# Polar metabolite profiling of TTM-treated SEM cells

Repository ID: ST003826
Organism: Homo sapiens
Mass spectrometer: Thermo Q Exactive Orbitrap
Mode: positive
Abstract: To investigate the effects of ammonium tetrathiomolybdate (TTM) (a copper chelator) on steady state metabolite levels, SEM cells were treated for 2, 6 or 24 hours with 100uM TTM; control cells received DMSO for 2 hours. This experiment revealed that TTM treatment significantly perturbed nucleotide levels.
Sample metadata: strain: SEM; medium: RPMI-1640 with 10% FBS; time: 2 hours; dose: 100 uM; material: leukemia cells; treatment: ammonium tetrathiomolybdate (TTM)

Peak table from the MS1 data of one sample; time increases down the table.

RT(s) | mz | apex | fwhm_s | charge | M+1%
646 | 417.065 | 2.5e5 | 31 | - | -
646 | 545.962 | 1.8e5 | 19 | - | -
646 | 508.044 | 1.4e5 | 9 | - | -
646 | 140.035 | 1.3e5 | 124 | - | -
646 | 399.104 | 1.1e5 | 30 | - | -
647 | 377.072 | 1.8e5 | 44 | - | -
647 | 454.157 | 1.5e5 | 27 | - | -
647 | 333.094 | 1.3e5 | 9 | - | -
648 | 261.072 | 8.2e5 | 52 | - | -
648 | 317.113 | 7.9e5 | 8 | - | -
648 | 294.119 | 5.9e5 | 30 | - | -
648 | 412.110 | 4.6e5 | 31 | - | -
648 | 452.141 | 2.5e5 | 66 | - | -
648 | 307.114 | 2.0e5 | 43 | - | -
648 | 627.951 | 1.7e5 | 12 | - | -
648 | 241.033 | 1.6e5 | 13 | - | -
648 | 331.066 | 1.5e5 | 94 | - | -
648 | 386.072 | 1.1e5 | 12 | - | -
648 | 97.992 | 1.1e5 | 29 | - | -
649 | 351.104 | 3.5e5 | 32 | - | -
649 | 271.044 | 1.7e5 | 36 | - | -
649 | 414.104 | 1.7e5 | 68 | - | -
649 | 356.099 | 1.1e5 | 22 | - | -
649 | 104.111 | 1.0e5 | 8 | - | -
650 | 160.061 | 6.0e5 | 23 | - | -
650 | 529.990 | 4.4e5 | 22 | - | -
650 | 285.072 | 2.0e5 | 65 | - | -
650 | 201.040 | 1.8e5 | 17 | - | -
650 | 444.114 | 1.5e5 | 28 | - | -
650 | 361.077 | 1.2e5 | 95 | - | -
650 | 156.030 | 1.2e5 | 64 | - | -
652 | 312.093 | 7.5e5 | 23 | - | -
652 | 249.061 | 7.3e5 | 25 | - | -
652 | 737.997 | 5.6e5 | 17 | 1 | 35
652 | 265.104 | 5.4e5 | 17 | - | -
652 | 398.131 | 3.8e5 | 57 | - | -
652 | 300.072 | 3.7e5 | 71 | - | -
652 | 394.099 | 3.6e5 | 92 | - | -
652 | 213.040 | 3.4e5 | 14 | - | -
652 | 381.114 | 3.0e5 | 23 | - | -
652 | 167.034 | 2.7e5 | 24 | - | -
652 | 259.046 | 1.7e5 | 28 | - | -
652 | 317.049 | 1.7e5 | 44 | - | -
652 | 243.062 | 1.6e5 | 49 | - | -
652 | 746.100 | 1.6e5 | 10 | - | -
652 | 386.130 | 1.6e5 | 53 | - | -
652 | 363.104 | 1.4e5 | 91 | - | -
652 | 344.119 | 1.4e5 | 9 | - | -
652 | 195.030 | 1.4e5 | 10 | - | -
652 | 125.024 | 1.3e5 | 13 | - | -
652 | 366.141 | 1.2e5 | 17 | - | -
652 | 345.044 | 1.1e5 | 21 | - | -
653 | 295.067 | 7.9e5 | 13 | - | -
653 | 351.033 | 6.5e5 | 15 | - | -
653 | 231.051 | 5.5e5 | 17 | - | -
653 | 378.104 | 5.4e5 | 55 | - | -
653 | 161.056 | 5.0e5 | 24 | - | -
653 | 260.077 | 4.9e5 | 90 | - | -
653 | 185.045 | 4.5e5 | 19 | - | -
653 | 364.088 | 4.2e5 | 62 | - | -
653 | 357.094 | 3.3e5 | 20 | - | -
653 | 416.083 | 3.3e5 | 24 | - | -
653 | 384.115 | 3.2e5 | 73 | - | -
653 | 328.067 | 2.6e5 | 52 | - | -
653 | 430.099 | 2.2e5 | 71 | - | -
653 | 238.056 | 1.9e5 | 16 | - | -
653 | 171.029 | 1.8e5 | 9 | - | -
653 | 347.109 | 1.8e5 | 58 | - | -
653 | 153.066 | 1.7e5 | 59 | - | -
653 | 326.073 | 1.7e5 | 8 | - | -
653 | 265.056 | 1.6e5 | 8 | - | -
653 | 460.110 | 1.6e5 | 85 | - | -
653 | 173.045 | 1.5e5 | 8 | - | -
653 | 256.092 | 1.5e5 | 12 | - | -
653 | 153.019 | 1.5e5 | 7 | - | -
653 | 567.063 | 1.5e5 | 6 | - | -
653 | 416.141 | 1.4e5 | 14 | - | -
653 | 379.136 | 1.4e5 | 50 | - | -
653 | 359.060 | 1.3e5 | 51 | - | -
653 | 508.131 | 1.3e5 | 16 | - | -
653 | 349.088 | 1.1e5 | 20 | - | -
654 | 141.019 | 5.3e5 | 14 | - | -
654 | 260.038 | 2.9e5 | 13 | - | -
654 | 312.072 | 2.0e5 | 74 | - | -
654 | 387.104 | 1.5e5 | 81 | - | -
654 | 220.046 | 1.4e5 | 22 | - | -
654 | 490.121 | 1.4e5 | 53 | - | -
655 | 276.072 | 6.3e5 | 59 | - | -
655 | 305.049 | 5.2e5 | 17 | - | -
655 | 360.094 | 4.5e5 | 72 | - | -
655 | 250.056 | 4.4e5 | 13 | - | -
655 | 461.142 | 3.6e5 | 21 | - | -
655 | 589.046 | 3.4e5 | 15 | - | -
655 | 290.270 | 3.2e5 | 689 | - | -
655 | 300.093 | 3.1e5 | 12 | - | -
655 | 231.062 | 3.0e5 | 27 | - | -
655 | 433.110 | 2.2e5 | 22 | - | -
655 | 155.034 | 1.7e5 | 20 | - | -
655 | 297.072 | 1.3e5 | 23 | - | -
655 | 282.062 | 1.1e5 | 17 | - | -
656 | 319.064 | 8.3e5 | 22 | - | -
656 | 336.093 | 8.0e5 | 91 | - | -
656 | 252.072 | 7.7e5 | 32 | - | -
656 | 228.051 | 7.7e5 | 23 | - | -
656 | 366.104 | 7.0e5 | 66 | - | -
656 | 324.093 | 6.9e5 | 73 | - | -
656 | 177.051 | 6.6e5 | 15 | - | -
656 | 408.115 | 5.2e5 | 63 | - | -
656 | 334.078 | 5.0e5 | 65 | - | -
656 | 354.104 | 4.9e5 | 67 | - | -
656 | 390.104 | 4.7e5 | 62 | - | -
656 | 279.072 | 4.3e5 | 17 | - | -
656 | 398.073 | 4.2e5 | 20 | - | -
656 | 420.115 | 3.7e5 | 46 | - | -
656 | 304.067 | 3.6e5 | 42 | - | -
656 | 442.065 | 2.7e5 | 15 | - | -
656 | 468.137 | 2.5e5 | 81 | - | -
656 | 256.046 | 2.3e5 | 43 | - | -
656 | 337.125 | 2.3e5 | 37 | - | -
656 | 214.035 | 2.1e5 | 27 | - | -
656 | 369.103 | 1.8e5 | 8 | - | -
656 | 301.067 | 1.6e5 | 28 | - | -
656 | 470.152 | 1.6e5 | 57 | - | -
656 | 139.039 | 1.6e5 | 20 | - | -
656 | 462.125 | 1.5e5 | 91 | - | -
656 | 352.067 | 1.5e5 | 8 | - | -
656 | 426.993 | 1.5e5 | 15 | - | -
656 | 412.147 | 1.5e5 | 53 | - | -
656 | 498.147 | 1.3e5 | 23 | - | -
656 | 617.825 | 1.3e5 | 24 | - | -
657 | 348.071 | 7.3e5 | 30 | - | -
657 | 337.173 | 6.3e5 | 20 | - | -
657 | 171.041 | 6.0e5 | 14 | - | -
657 | 348.093 | 5.4e5 | 56 | - | -
657 | 330.083 | 4.5e5 | 67 | - | -
657 | 291.083 | 4.1e5 | 22 | - | -
657 | 231.012 | 4.0e5 | 17 | - | -
657 | 362.109 | 3.8e5 | 65 | - | -
657 | 376.088 | 3.5e5 | 72 | - | -
657 | 372.094 | 2.8e5 | 63 | - | -
657 | 226.056 | 2.7e5 | 20 | - | -
657 | 450.126 | 2.5e5 | 115 | - | -
657 | 203.056 | 2.3e5 | 29 | - | -
657 | 402.104 | 2.3e5 | 78 | - | -
657 | 335.039 | 2.1e5 | 20 | - | -
657 | 339.104 | 2.0e5 | 21 | - | -
657 | 370.078 | 1.7e5 | 95 | - | -
657 | 438.066 | 1.6e5 | 21 | - | -
657 | 345.094 | 1.6e5 | 76 | - | -
657 | 372.114 | 1.3e5 | 48 | - | -
657 | 344.110 | 1.3e5 | 10 | - | -
657 | 464.141 | 1.2e5 | 34 | - | -
659 | 291.131 | 7.0e5 | 13 | - | -
659 | 406.099 | 3.5e5 | 74 | - | -
659 | 424.110 | 3.2e5 | 59 | - | -
659 | 204.051 | 2.7e5 | 19 | - | -
659 | 392.083 | 2.5e5 | 23 | - | -
659 | 513.098 | 2.4e5 | 17 | - | -
659 | 134.118 | 1.9e5 | 35 | - | -
659 | 447.020 | 1.5e5 | 12 | - | -
659 | 484.131 | 1.5e5 | 73 | - | -
659 | 235.093 | 1.5e5 | 22 | - | -
659 | 340.067 | 1.3e5 | 86 | - | -
659 | 407.130 | 1.3e5 | 37 | - | -
659 | 442.099 | 1.1e5 | 17 | - | -
660 | 289.055 | 6.0e5 | 27 | - | -
660 | 260.198 | 2.1e5 | 17 | - | -
660 | 434.130 | 1.6e5 | 84 | - | -
660 | 428.141 | 1.5e5 | 102 | - | -
660 | 267.072 | 1.3e5 | 10 | - | -
661 | 393.115 | 1.5e5 | 55 | - | -
661 | 147.092 | 1.0e5 | 5 | - | -
662 | 306.083 | 7.2e5 | 78 | - | -
662 | 299.038 | 3.5e5 | 15 | - | -
662 | 356.120 | 3.4e5 | 50 | - | -
662 | 438.126 | 3.4e5 | 84 | - | -
662 | 292.067 | 3.3e5 | 54 | - | -
662 | 328.088 | 2.9e5 | 28 | - | -
662 | 321.094 | 2.5e5 | 68 | - | -
662 | 448.110 | 2.3e5 | 66 | - | -
662 | 454.121 | 2.2e5 | 76 | - | -
662 | 618.076 | 1.8e5 | 27 | - | -
662 | 364.067 | 1.7e5 | 10 | - | -
662 | 349.076 | 1.7e5 | 72 | - | -
662 | 428.083 | 1.6e5 | 55 | - | -
662 | 496.132 | 1.5e5 | 84 | - | -
662 | 446.094 | 1.4e5 | 85 | - | -
662 | 417.115 | 1.4e5 | 57 | - | -
662 | 464.105 | 1.2e5 | 81 | - | -
662 | 349.125 | 1.1e5 | 21 | - | -
662 | 289.104 | 1.0e5 | 8 | - | -
663 | 388.088 | 3.6e5 | 49 | - | -
663 | 426.126 | 3.1e5 | 84 | - | -
663 | 252.993 | 2.9e5 | 42 | - | -
663 | 744.085 | 2.8e5 | 16 | - | -
663 | 418.099 | 2.7e5 | 69 | - | -
663 | 303.048 | 2.7e5 | 20 | - | -
663 | 395.130 | 1.8e5 | 35 | - | -
663 | 298.056 | 1.8e5 | 64 | - | -
663 | 337.089 | 1.5e5 | 86 | - | -
